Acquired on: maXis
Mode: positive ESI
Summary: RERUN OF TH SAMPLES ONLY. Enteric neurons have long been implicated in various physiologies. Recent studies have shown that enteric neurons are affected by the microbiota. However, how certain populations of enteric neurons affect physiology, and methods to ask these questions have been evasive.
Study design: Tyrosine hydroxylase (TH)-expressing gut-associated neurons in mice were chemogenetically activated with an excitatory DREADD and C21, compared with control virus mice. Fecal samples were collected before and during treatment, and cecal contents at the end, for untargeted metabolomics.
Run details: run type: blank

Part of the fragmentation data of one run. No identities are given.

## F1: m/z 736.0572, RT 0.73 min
645.013 16
644.011 100
622.027 9
115.036 10

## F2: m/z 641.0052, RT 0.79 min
602.025 100
317.491 38

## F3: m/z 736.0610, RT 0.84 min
646.012 4
645.018 16
644.014 100
622.039 6
131.003 4
115.037 20

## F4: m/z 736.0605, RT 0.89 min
645.019 14
644.011 100
115.038 14

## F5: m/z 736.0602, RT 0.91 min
645.008 14
644.010 100
622.032 9
115.036 14

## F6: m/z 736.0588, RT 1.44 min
645.014 16
644.009 100
622.024 5
115.037 12

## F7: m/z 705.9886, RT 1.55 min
705.981 24
685.977 5
645.010 19
644.010 100
622.028 8
602.028 15

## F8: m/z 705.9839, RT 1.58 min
705.990 20
645.009 10
644.011 100
622.025 7
603.027 5
602.018 13
582.019 6

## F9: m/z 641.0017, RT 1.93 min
602.018 100

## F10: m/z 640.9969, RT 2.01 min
622.045 38
603.024 35
602.026 100

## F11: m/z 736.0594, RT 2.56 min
646.009 6
645.013 13
644.007 100
622.034 7
115.039 12

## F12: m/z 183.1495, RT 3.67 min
176.981 8
170.968 5
158.970 6
140.958 8
122.949 5
113.963 10
98.973 5
97.969 18
95.974 5
84.960 11
72.081 100

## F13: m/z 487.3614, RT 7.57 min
487.360 100
376.175 3
375.170 14
319.111 11
263.047 6

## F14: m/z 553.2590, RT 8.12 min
553.254 100
551.635 10
550.623 24
420.182 6
419.192 8
128.951 5

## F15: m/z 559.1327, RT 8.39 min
559.132 100
357.067 2

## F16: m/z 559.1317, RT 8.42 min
559.130 100
301.057 1
300.061 2
299.065 1
225.065 1

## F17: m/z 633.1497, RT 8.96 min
633.148 100
357.067 3

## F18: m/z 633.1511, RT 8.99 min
633.151 100
357.068 2
356.067 1
355.064 1
342.017 1
301.058 1
300.069 1
287.011 1
285.013 1
242.849 1
225.061 1
224.065 1
223.063 1
184.885 1

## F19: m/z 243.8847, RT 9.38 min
228.890 5
192.869 5
165.113 11
148.086 30
124.087 100
117.960 6
107.061 10
83.061 5

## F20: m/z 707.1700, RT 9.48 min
707.168 100
361.028 1
360.030 1
357.064 3
356.074 2
355.074 2
299.071 1
285.010 1
283.052 1
281.045 1
224.063 1
223.063 1
184.890 1
140.069 1

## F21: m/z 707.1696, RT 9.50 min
707.169 100
358.067 1
357.068 2
356.068 1
355.067 2
301.057 1
300.059 1
299.063 1
284.814 1
224.065 1
223.065 1
200.953 1
184.887 1
167.058 1

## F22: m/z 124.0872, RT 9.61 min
124.088 19
122.096 100
121.089 33
120.079 9
116.971 5
108.078 6
107.073 28
106.065 38
105.049 5
101.948 5
95.048 7
83.060 8
79.055 13
77.039 7

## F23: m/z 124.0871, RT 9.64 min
124.086 16
122.097 100
121.088 36
120.082 15
108.080 4
107.073 13
106.065 29
79.056 4
77.038 5

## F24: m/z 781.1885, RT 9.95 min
781.187 100
431.086 2
371.104 1
361.025 2
359.033 1
357.066 5
356.072 4
355.070 4
300.062 1
299.059 3
285.011 1
284.808 1
225.046 1
223.065 3

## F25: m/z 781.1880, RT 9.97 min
781.188 100
431.091 1
371.104 2
361.027 2
357.067 4
356.074 4
355.067 4
343.017 2
301.064 1
300.063 1
299.062 4
282.816 1
281.055 2
190.901 1

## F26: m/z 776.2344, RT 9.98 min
429.084 29
372.101 23
371.099 28
360.029 25
359.026 53
357.072 23
356.073 53
355.069 100
300.066 32
299.063 54
284.812 23
281.053 21
223.064 37
149.045 19

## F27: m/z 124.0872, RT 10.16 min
124.087 23
122.095 100
121.086 21
120.079 6
107.074 21
106.066 35
92.050 5
79.055 9
77.038 6

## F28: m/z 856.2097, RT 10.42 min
856.207 100
374.099 5
373.098 5
361.025 5
360.032 6
358.070 4
357.069 15
356.073 14
355.071 10
301.058 4
299.064 5
285.008 4
281.047 4
224.068 4

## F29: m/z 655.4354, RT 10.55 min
655.432 100
462.302 7
461.298 31
460.296 73
446.279 9
445.272 17
417.245 3

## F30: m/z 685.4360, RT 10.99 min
685.436 100
683.638 6
265.103 7
223.091 5
190.902 6
189.056 6

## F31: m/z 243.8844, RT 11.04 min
228.894 14
212.875 7
210.884 14
202.870 12
192.869 10
165.113 11
148.085 33
143.969 11
135.970 8
133.975 36
124.087 100
117.959 7
115.965 17
107.061 12

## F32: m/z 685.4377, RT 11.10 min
685.436 100
383.166 5
352.962 6
321.190 5
307.157 6
267.124 6
223.095 5
221.112 5
216.925 5
209.080 9
197.080 5
183.066 6

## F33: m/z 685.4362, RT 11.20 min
685.436 100

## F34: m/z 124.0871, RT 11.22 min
124.087 16
122.096 100
121.089 28
108.077 5
107.072 13
106.065 28
79.055 7

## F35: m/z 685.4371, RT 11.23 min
685.436 100

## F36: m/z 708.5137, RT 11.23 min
705.520 4
665.468 10
664.458 30
663.454 75
609.401 6
608.398 31
607.391 100
553.333 10
552.333 32
551.328 95
497.277 6
496.270 21
495.267 68
439.205 12

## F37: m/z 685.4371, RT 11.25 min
685.436 100

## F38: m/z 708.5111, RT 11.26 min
665.464 9
664.458 48
663.451 72
609.400 10
608.393 49
607.390 100
552.331 33
551.329 99
497.273 8
496.269 21
495.264 98
439.207 10
226.950 8
158.964 9

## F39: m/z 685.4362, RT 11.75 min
685.435 100
683.629 4
245.080 3
226.950 8
216.924 5
175.034 3
158.967 5
90.979 2

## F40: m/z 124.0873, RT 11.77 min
124.086 9
122.096 100
121.088 42
120.081 13
107.072 27
106.066 31
105.048 6
79.055 13
77.039 11

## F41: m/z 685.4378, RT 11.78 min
685.434 100
683.632 4
683.436 2
519.261 3
253.102 2
249.116 3
226.953 9
216.921 4
193.086 3
158.964 7
123.040 4
90.978 7
80.950 3

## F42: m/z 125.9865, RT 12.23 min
118.967 8
116.972 22
102.971 13
102.949 5
84.960 100
